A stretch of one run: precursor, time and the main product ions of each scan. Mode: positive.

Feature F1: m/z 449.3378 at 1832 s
291.221:69 309.213:71 351.327:42 365.184:41 389.359:243 390.378:86 391.434:70 397.128:44 406.108:100 407.138:67 408.270:80 413.412:106 431.386:999 432.281:208 433.188:56 440.517:46

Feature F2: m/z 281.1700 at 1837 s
149.100:77 150.122:76 151.106:153 205.020:160 206.144:422 207.110:999 207.974:57 221.257:92 263.258:522

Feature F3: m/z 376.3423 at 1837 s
100.890:171 102.104:189 106.918:228 140.146:174 261.043:347 267.872:178 279.053:999 316.166:577 323.015:294 349.974:193 358.280:183

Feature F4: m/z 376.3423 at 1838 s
109.859:66 134.054:60 151.088:196 181.129:55 236.099:53 240.965:56 259.258:89 285.244:72 291.255:64 313.254:130 316.321:251 317.106:235 318.075:118 319.141:91 331.119:225 332.350:105 333.060:80 341.322:247 345.288:84 348.366:51 358.244:559 359.269:999

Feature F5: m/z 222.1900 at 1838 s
161.982:321 164.106:214 164.958:999 180.102:339 180.138:332 204.138:806

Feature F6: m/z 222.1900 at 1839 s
96.133:67 113.001:49 118.160:136 119.069:148 143.155:173 162.066:249 164.192:138 165.115:81 176.832:146 177.799:74 180.197:161 182.184:174 204.160:999 205.177:309 207.143:376 209.133:86

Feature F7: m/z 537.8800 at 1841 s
149.045:225 151.041:61 281.052:167 282.052:70 283.048:219 299.062:225 300.062:99 301.059:272 304.905:113 322.915:227 346.972:48 360.840:82 361.025:49 415.035:44 416.037:51 417.035:286 419.852:446 435.848:71 436.854:76 453.856:118 478.865:999 505.103:47

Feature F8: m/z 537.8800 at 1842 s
281.238:94 282.080:53 283.089:125 479.202:72 505.183:326 519.440:116 520.428:297 521.237:999

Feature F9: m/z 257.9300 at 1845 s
72.102:66 126.141:47 181.100:69 182.999:67 197.075:99 198.207:236 198.920:62 202.226:88 205.086:71 213.248:149 216.233:41 222.169:61 223.173:170 226.198:116 229.143:81 239.199:53 240.163:860 241.145:999

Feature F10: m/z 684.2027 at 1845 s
149.045:313 167.055:73 221.084:400 223.063:61 225.043:313 239.095:225 281.051:113 285.009:190 299.061:190 341.018:577 355.070:657 359.028:999 400.984:115 415.038:41 418.994:76 429.088:356 475.006:49

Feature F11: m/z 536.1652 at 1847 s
149.045:545 167.055:122 221.084:129 223.063:105 239.094:53 281.051:741 299.062:999 326.966:58 341.018:105 344.976:220 359.028:158 415.036:473 417.855:51 476.873:53

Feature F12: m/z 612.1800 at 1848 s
149.045:731 151.041:170 167.055:156 221.084:689 222.085:234 223.081:343 239.094:260 281.051:294 283.048:247 285.010:924 286.010:316 287.007:712 299.062:351 300.063:146 301.059:379 344.977:150 346.974:181 355.070:695 356.071:396 357.068:999 402.982:387 420.992:182

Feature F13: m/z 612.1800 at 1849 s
355.088:629 356.084:363 357.092:999 358.215:43 371.224:43 373.205:79 552.326:45 579.260:83 593.880:56 595.174:320

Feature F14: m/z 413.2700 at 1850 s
129.040:266 255.295:374 269.243:760 273.239:237 301.272:475 302.261:154 313.286:155 325.327:85 328.191:100 339.169:119 352.407:94 353.232:362 354.331:109 355.279:151 367.286:96 368.345:121 369.261:132 371.200:97 377.327:100 394.695:86 395.402:999 396.432:403

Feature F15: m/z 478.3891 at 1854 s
167.125:64 335.397:68 363.206:65 389.909:75 391.404:95 393.295:140 403.224:62 415.040:97 417.402:62 418.163:201 419.115:196 420.125:233 421.225:65 433.461:116 435.367:87 442.337:121 443.543:129 448.218:74 460.361:787 461.399:999 462.173:80 469.409:72

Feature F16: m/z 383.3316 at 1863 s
107.132:46 109.086:50 135.180:40 163.148:127 173.121:49 199.125:50 239.133:41 243.290:59 247.293:456 248.240:84 253.320:128 267.319:48 285.346:53 295.367:55 299.338:44 323.127:313 325.384:142 365.337:999 366.378:157

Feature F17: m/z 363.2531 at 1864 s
149.053:211 247.109:999 265.176:244 303.116:68 305.230:47 345.286:279 346.362:96

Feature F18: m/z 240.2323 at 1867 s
72.045:65 114.089:71 123.139:176 125.098:96 134.021:102 137.125:154 138.164:98 154.192:47 164.146:227 165.098:47 166.216:183 167.105:100 178.195:160 181.216:507 182.183:448 183.229:164 195.154:480 199.172:41 206.199:260 208.177:60 223.249:999

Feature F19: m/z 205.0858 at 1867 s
108.015:776 112.033:999 147.193:835 149.018:935 173.043:854 202.957:865

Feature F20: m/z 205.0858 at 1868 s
122.976:79 149.013:999 163.171:103 164.050:182

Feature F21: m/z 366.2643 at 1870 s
123.103:57 188.201:78 245.966:53 250.097:87 270.256:70 278.138:63 279.204:137 282.256:68 288.361:87 292.321:88 295.370:102 296.327:83 306.330:261 308.356:197 309.185:572 322.356:156 331.385:232 338.313:149 340.178:82 348.329:989 349.297:999 350.270:92

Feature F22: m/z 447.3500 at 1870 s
108.888:79 123.081:103 149.023:999 150.928:87 158.116:93 167.002:153 185.819:80 234.055:93 245.285:75 247.953:83 314.929:96 408.488:78 419.269:207

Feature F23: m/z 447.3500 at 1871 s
99.091:202 141.105:811 149.079:88 286.775:50 288.355:144 289.212:999 307.212:435 335.353:56 387.365:91 403.312:45 411.303:54 412.065:41 429.352:387 431.022:346

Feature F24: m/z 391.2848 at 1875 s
71.076:192 113.088:424 148.987:946 166.973:192 261.041:252 279.125:999 279.777:44 373.300:42

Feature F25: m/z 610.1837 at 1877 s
149.045:165 221.084:257 239.095:122 266.999:44 281.051:139 285.010:267 299.062:190 344.976:47 355.070:999 400.984:118 415.037:92 418.995:72

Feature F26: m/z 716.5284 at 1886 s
397.269:242 415.244:284 503.442:41 511.557:160 657.009:47 658.262:56 680.240:57 681.541:436 698.082:123 699.039:316 699.641:999 707.813:49

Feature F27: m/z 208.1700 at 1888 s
73.083:85 109.035:49 110.149:132 138.167:233 148.107:309 148.974:676 150.193:80 151.189:211 152.149:188 163.152:135 165.040:96 167.028:999 168.040:268 190.043:826 192.191:286

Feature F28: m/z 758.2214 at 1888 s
149.045:588 167.055:132 184.073:999 221.084:220 225.042:231 239.094:150 281.051:438 285.009:166 299.062:581 326.966:64 341.018:299 344.977:204 355.070:109 359.028:466 415.035:163

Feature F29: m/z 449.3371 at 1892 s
141.161:87 239.254:64 281.276:54 289.216:48 309.185:60 319.073:41 348.319:57 364.193:52 378.364:46 391.252:194 392.343:42 403.425:67 404.670:44 405.273:53 406.326:47 407.420:68 408.357:77 413.144:92 414.413:76 431.383:999 432.458:312 433.247:99

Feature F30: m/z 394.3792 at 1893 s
155.083:85 209.155:55 255.148:55 281.227:111 282.326:66 309.197:80 319.230:89 329.777:69 334.233:166 335.239:212 336.406:77 337.374:58 339.230:57 348.391:62 349.414:485 350.733:74 358.406:89 359.262:116 366.361:63 376.390:999 377.370:615 378.202:73

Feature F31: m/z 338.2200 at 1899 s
111.111:52 123.143:73 139.018:78 142.144:40 165.151:87 170.069:83 205.243:42 239.211:60 263.318:95 264.325:65 274.303:43 280.348:122 293.325:53 295.350:65 296.342:78 304.341:47 320.389:999

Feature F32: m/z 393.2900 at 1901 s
114.151:278 149.060:698 150.044:759 151.066:470 155.054:75 167.052:97 168.101:113 169.137:101 239.190:65 261.206:143 263.311:132 280.245:706 281.195:999 281.814:115 305.224:56 333.280:153 335.317:71 347.426:84 348.947:69 358.343:60 375.377:825 384.125:73

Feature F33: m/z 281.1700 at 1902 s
149.056:107 150.064:112 151.152:101 179.205:44 205.121:214 206.150:521 207.141:999 221.241:115 222.152:48 235.248:115 239.266:46 245.311:109 263.311:577

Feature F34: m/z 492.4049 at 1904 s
262.991:59 323.231:70 391.251:84 403.126:72 407.095:87 411.448:65 416.144:65 429.231:63 431.764:166 432.470:274 433.315:228 434.404:112 435.444:80 438.460:57 447.392:883 448.185:112 449.315:73 450.256:60 457.428:99 474.474:707 475.425:999 484.076:267

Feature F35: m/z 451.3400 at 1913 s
123.154:62 279.301:68 317.364:45 323.273:45 335.011:41 336.081:40 349.364:51 363.259:64 377.134:92 389.281:51 391.235:237 392.312:142 393.238:120 407.014:57 409.453:55 410.178:65 415.509:86 416.485:44 419.396:45 433.388:999 434.346:317

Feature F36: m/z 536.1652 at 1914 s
149.045:556 167.056:112 221.084:125 223.063:121 239.095:60 281.051:731 299.062:999 326.965:58 341.018:109 344.976:187 359.028:145 415.037:502 417.857:81 476.871:68

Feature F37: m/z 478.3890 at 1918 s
135.162:73 137.060:99 157.140:67 168.197:75 195.235:60 236.065:54 251.122:56 329.342:126 380.253:117 381.387:97 391.211:999 393.174:56 418.189:236 419.359:129 420.401:109 421.346:126 433.453:76 441.212:82 446.432:120 460.354:761 461.335:959 462.761:49

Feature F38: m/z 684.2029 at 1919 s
149.045:514 167.055:117 221.084:440 223.063:77 225.042:451 239.094:208 267.000:45 281.050:158 285.009:412 299.061:217 324.982:65 341.018:638 355.070:251 359.028:999 400.983:177 418.995:102

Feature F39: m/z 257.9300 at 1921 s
111.017:45 127.165:127 172.116:61 174.057:40 195.202:66 197.016:97 198.138:165 200.241:70 212.236:84 213.273:125 214.130:99 216.265:52 217.164:138 223.195:83 230.230:108 240.243:825 241.137:999

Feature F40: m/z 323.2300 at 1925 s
150.997:43 179.161:101 209.129:48 210.109:52 211.187:59 225.283:113 235.141:42 238.297:42 253.246:47 262.179:46 263.267:133 295.151:40 305.315:999 306.314:155

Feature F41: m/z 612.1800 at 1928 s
149.045:150 221.084:189 222.084:67 223.080:99 239.095:109 241.091:46 281.050:97 283.049:65 285.009:123 286.009:44 287.007:85 299.062:109 300.061:72 301.058:103 355.070:546 356.070:405 357.067:999 402.981:98 417.034:132 420.991:55 491.049:46

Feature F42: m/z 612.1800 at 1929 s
221.164:52 283.296:57 327.295:45 355.123:407 356.119:353 357.129:999 527.337:69 554.422:45 579.182:80 594.531:119 595.348:163

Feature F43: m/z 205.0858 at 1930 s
160.028:999

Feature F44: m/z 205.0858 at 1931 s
149.088:999 149.877:132 175.167:75

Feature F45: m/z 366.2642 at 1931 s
95.085:825 97.065:415 97.101:771 136.933:365 151.149:512 164.110:350 164.932:383 168.086:368 205.069:539 298.849:373 321.298:630 324.850:407 325.258:417 342.812:900 343.275:601 347.169:427 348.214:999 349.343:473

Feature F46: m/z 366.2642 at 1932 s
113.069:60 123.074:164 155.129:64 240.256:76 249.180:63 278.226:120 279.245:149 281.245:75 282.288:122 306.323:330 307.349:126 309.017:725 321.040:129 322.242:164 323.201:69 324.280:190 330.330:113 337.185:62 339.285:66 340.229:120 348.335:999 349.342:842

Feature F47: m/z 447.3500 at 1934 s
99.096:157 141.158:623 149.125:80 289.142:999 307.257:289 329.346:81 363.390:57 387.364:56 389.206:42 402.963:61 406.302:66 429.466:364 430.340:140 431.183:224 439.123:62

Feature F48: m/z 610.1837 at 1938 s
149.045:165 221.084:259 239.095:128 266.999:42 281.051:138 285.010:271 299.062:187 344.976:40 355.070:999 400.984:116 415.037:83 418.995:59

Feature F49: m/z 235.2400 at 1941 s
118.123:999 132.138:46

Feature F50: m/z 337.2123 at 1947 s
148.989:56 217.275:48 221.192:73 251.306:48 253.278:48 263.190:47 277.308:362 293.323:43 295.359:237 301.373:44 319.303:999 320.344:383

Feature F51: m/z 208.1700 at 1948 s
166.088:5 166.124:9 166.159:6 208.169:999

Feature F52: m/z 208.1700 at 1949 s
102.126:76 105.098:80 111.091:96 124.081:129 132.102:133 150.110:125 150.824:55 163.157:118 165.111:69 166.204:696 167.131:370 191.228:999 193.205:220

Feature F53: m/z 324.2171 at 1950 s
109.141:50 177.162:43 233.287:40 251.281:113 263.291:46 265.225:213 266.331:70 267.325:84 273.261:48 279.240:186 280.352:326 307.285:999 308.284:142

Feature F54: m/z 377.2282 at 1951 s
123.124:48 172.987:49 195.103:114 197.188:46 213.204:50 262.267:54 265.213:94 277.338:59 279.277:121 281.124:66 299.297:50 303.258:70 316.126:48 317.181:241 319.262:78 321.325:65 327.293:89 332.153:51 333.081:106 345.211:99 359.415:999 360.369:247

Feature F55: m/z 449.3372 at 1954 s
165.077:90 227.230:102 257.115:66 273.013:100 310.316:66 314.198:78 323.323:68 328.967:265 330.105:65 361.352:74 363.327:133 364.183:92 365.199:119 372.239:70 377.111:64 387.371:89 389.308:486 390.137:60 408.320:183 413.481:99 431.355:999 432.511:483

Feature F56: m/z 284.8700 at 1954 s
98.984:15 125.000:16 154.120:59 160.976:29 164.920:51 197.077:10 204.903:9 211.094:11 222.968:43 225.159:10 226.995:13 238.200:15 284.870:999

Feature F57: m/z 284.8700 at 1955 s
125.106:41 145.116:41 154.162:999 155.184:107 167.061:56 173.202:61 187.185:107 197.245:206 210.144:47 223.205:112 224.274:152 225.207:406 226.174:145 227.276:109 239.192:315 240.233:157 243.269:188 249.286:112 267.270:808 268.293:127

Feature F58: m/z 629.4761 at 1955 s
90.102:12 95.086:15 100.971:14 133.086:16 161.180:13 392.823:16 411.187:15 453.894:15 629.477:999

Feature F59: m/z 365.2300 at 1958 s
169.094:40 185.161:51 209.235:59 253.156:46 268.293:53 277.248:61 281.282:49 302.338:56 305.205:253 306.240:56 307.304:138 320.302:124 323.358:85 324.392:68 329.399:137 347.333:999 348.219:203 349.431:80 356.940:42

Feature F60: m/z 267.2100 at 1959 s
123.147:48 155.164:63 169.211:128 179.197:42 185.124:46 193.237:999 194.162:73 208.175:59 209.264:142 211.257:224 225.251:90 231.264:199 239.286:70 249.293:759 250.304:75

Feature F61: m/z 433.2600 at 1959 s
98.984:999 133.086:44 208.953:199 210.950:262 320.920:55

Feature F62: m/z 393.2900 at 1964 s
113.138:343 149.038:696 150.025:723 151.065:391 155.012:53 167.104:122 168.015:106 169.168:108 261.125:79 262.264:145 263.212:180 279.183:94 280.277:749 281.230:999 333.157:155 375.373:391 376.273:168 384.798:41

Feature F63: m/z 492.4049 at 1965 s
329.253:58 342.954:56 356.957:110 360.364:60 391.364:121 393.138:67 407.326:73 410.445:91 429.335:95 431.438:87 432.387:218 433.336:94 434.483:199 435.431:62 436.367:71 447.412:875 449.360:68 451.327:72 457.444:118 474.443:999 475.349:946 483.918:293

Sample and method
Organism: Mus musculus; MERS coronavirus
MS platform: LTQ Orbitrap Velos
Preparation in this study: MPLEx chloroform/methanol extraction of lung homogenate; lipid (organic) phase analysed by LC-MS/MS on an LTQ Orbitrap Velos, positive mode, HSS T3 column.
Method: lipidomics LC-MS/MS positive mode, LTQ Orbitrap Velos, HSS T3
Time: day 7
Strain: C57BL/6J-hDPP4
Dose: 5x10^4 pfu
Treatment: icMERS-CoV MA1 infection, 5x10^4 pfu
Material: lung
Title: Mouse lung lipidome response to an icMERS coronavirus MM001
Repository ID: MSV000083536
